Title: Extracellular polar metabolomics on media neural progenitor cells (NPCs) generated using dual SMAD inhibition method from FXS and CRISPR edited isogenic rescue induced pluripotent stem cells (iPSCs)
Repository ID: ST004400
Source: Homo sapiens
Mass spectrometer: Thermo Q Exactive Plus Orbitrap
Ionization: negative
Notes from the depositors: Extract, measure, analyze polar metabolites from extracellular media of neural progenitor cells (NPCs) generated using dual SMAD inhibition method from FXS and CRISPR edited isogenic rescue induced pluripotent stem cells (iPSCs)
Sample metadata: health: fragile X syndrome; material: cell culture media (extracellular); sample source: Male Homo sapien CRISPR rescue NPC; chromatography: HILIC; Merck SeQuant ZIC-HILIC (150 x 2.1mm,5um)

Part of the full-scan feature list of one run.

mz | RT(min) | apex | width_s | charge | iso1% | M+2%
162.960 | 2.54 | 1.5e5 | 8 | - | - | -
162.827 | 2.54 | 9.0e4 | 10 | - | - | -
243.062 | 2.54 | 9.0e4 | 4 | - | - | -
271.095 | 2.54 | 7.9e4 | 7 | - | - | -
350.774 | 2.54 | 6.7e4 | 4 | - | - | -
220.101 | 2.54 | 6.6e4 | 10 | - | - | -
516.661 | 2.54 | 5.9e4 | 11 | - | - | -
260.822 | 2.54 | 5.8e4 | 14 | - | - | -
120.895 | 2.56 | 3.5e5 | 10 | - | - | -
116.897 | 2.56 | 3.5e5 | 8 | - | - | -
118.894 | 2.56 | 3.4e5 | 8 | - | - | -
220.852 | 2.56 | 3.0e5 | 13 | - | - | -
116.915 | 2.56 | 2.3e5 | 10 | - | - | -
218.855 | 2.56 | 2.0e5 | 16 | - | - | -
155.946 | 2.56 | 1.9e5 | 43 | - | - | -
512.666 | 2.56 | 1.8e5 | 11 | 1 | 31 | 74
414.836 | 2.56 | 1.3e5 | 18 | - | - | -
97.181 | 2.56 | 1.1e5 | 13 | - | - | -
338.856 | 2.56 | 1.1e5 | 20 | - | - | -
532.664 | 2.56 | 1.0e5 | 14 | 1 | 7 | 66
530.667 | 2.56 | 8.5e4 | 14 | - | - | -
342.112 | 2.56 | 7.2e4 | 4 | - | - | -
224.013 | 2.56 | 6.4e4 | 14 | - | - | -
239.078 | 2.56 | 5.8e4 | 4 | - | - | -
118.891 | 2.58 | 3.6e5 | 8 | - | - | -
116.894 | 2.58 | 3.1e5 | 8 | - | - | -
118.862 | 2.58 | 3.0e5 | 14 | - | - | -
203.093 | 2.58 | 2.8e5 | 17 | - | - | -
133.059 | 2.58 | 2.7e5 | 28 | - | - | -
118.910 | 2.58 | 2.2e5 | 8 | - | - | -
116.913 | 2.58 | 2.1e5 | 8 | - | - | -
113.034 | 2.58 | 1.9e5 | 40 | - | - | -
151.039 | 2.58 | 1.4e5 | 41 | - | - | -
116.927 | 2.58 | 1.1e5 | 7 | - | - | -
246.099 | 2.58 | 1.1e5 | 4 | - | - | -
109.028 | 2.58 | 1.0e5 | 34 | - | - | -
223.900 | 2.58 | 9.0e4 | 8 | - | - | -
154.959 | 2.58 | 8.3e4 | 7 | - | - | -
314.946 | 2.58 | 7.4e4 | 6 | - | - | -
698.549 | 2.58 | 7.2e4 | 10 | - | - | -
290.116 | 2.58 | 6.8e4 | 4 | - | - | -
511.671 | 2.58 | 5.8e4 | 11 | - | - | -
189.077 | 2.61 | 6.4e5 | 17 | - | - | -
144.056 | 2.61 | 6.4e5 | 24 | - | - | -
177.077 | 2.61 | 6.4e5 | 6 | - | - | -
146.071 | 2.61 | 5.9e5 | 17 | - | - | -
172.062 | 2.61 | 5.3e5 | 6 | - | - | -
216.088 | 2.61 | 4.9e5 | 6 | - | - | -
108.055 | 2.61 | 4.7e5 | 17 | - | - | -
160.051 | 2.61 | 4.5e5 | 17 | - | - | -
133.040 | 2.61 | 4.4e5 | 6 | - | - | -
160.062 | 2.61 | 4.3e5 | 11 | - | - | -
200.093 | 2.61 | 3.9e5 | 6 | - | - | -
96.055 | 2.61 | 3.8e5 | 17 | - | - | -
161.082 | 2.61 | 3.7e5 | 20 | - | - | -
116.024 | 2.61 | 3.7e5 | 21 | - | - | -
174.066 | 2.61 | 3.5e5 | 4 | - | - | -
134.071 | 2.61 | 3.5e5 | 27 | - | - | -
214.073 | 2.61 | 3.3e5 | 21 | - | - | -
201.077 | 2.61 | 3.3e5 | 24 | - | - | -
119.060 | 2.61 | 3.2e5 | 17 | - | - | -
185.082 | 2.61 | 3.2e5 | 31 | - | - | -
183.067 | 2.61 | 3.1e5 | 23 | - | - | -
158.071 | 2.61 | 3.0e5 | 4 | - | - | -
165.077 | 2.61 | 3.0e5 | 30 | - | - | -
191.057 | 2.61 | 2.9e5 | 14 | - | - | -
135.055 | 2.61 | 2.9e5 | 43 | - | - | -
94.003 | 2.61 | 2.9e5 | 27 | - | - | -
188.057 | 2.61 | 2.9e5 | 14 | - | - | -
97.039 | 2.61 | 2.9e5 | 23 | - | - | -
153.041 | 2.61 | 2.8e5 | 6 | - | - | -
196.062 | 2.61 | 2.7e5 | 14 | - | - | -
167.057 | 2.61 | 2.6e5 | 10 | - | - | -
212.094 | 2.61 | 2.6e5 | 23 | - | - | -
166.061 | 2.61 | 2.6e5 | 20 | - | - | -
89.013 | 2.61 | 2.6e5 | 4 | - | - | -
132.019 | 2.61 | 2.6e5 | 4 | - | - | -
191.093 | 2.61 | 2.5e5 | 4 | - | - | -
152.045 | 2.61 | 2.5e5 | 36 | - | - | -
110.043 | 2.61 | 2.4e5 | 16 | - | - | -
138.030 | 2.61 | 2.3e5 | 16 | - | - | -
243.100 | 2.61 | 2.3e5 | 3 | - | - | -
122.071 | 2.61 | 2.2e5 | 16 | - | - | -
155.035 | 2.61 | 2.2e5 | 4 | - | - | -
205.072 | 2.61 | 2.2e5 | 16 | - | - | -
142.040 | 2.61 | 2.1e5 | 4 | - | - | -
137.046 | 2.61 | 2.0e5 | 4 | - | - | -
140.045 | 2.61 | 2.0e5 | 20 | - | - | -
94.040 | 2.61 | 1.9e5 | 6 | - | - | -
118.888 | 2.61 | 1.9e5 | 13 | - | - | -
201.088 | 2.61 | 1.8e5 | 4 | - | - | -
227.104 | 2.61 | 1.7e5 | 6 | - | - | -
200.057 | 2.61 | 1.7e5 | 26 | - | - | -
199.073 | 2.61 | 1.5e5 | 23 | - | - | -
84.027 | 2.61 | 1.5e5 | 7 | - | - | -
126.026 | 2.61 | 1.4e5 | 7 | - | - | -
100.998 | 2.61 | 1.4e5 | 13 | - | - | -
84.019 | 2.61 | 1.4e5 | 6 | - | - | -
165.066 | 2.61 | 1.4e5 | 6 | - | - | -
108.044 | 2.61 | 1.3e5 | 37 | - | - | -
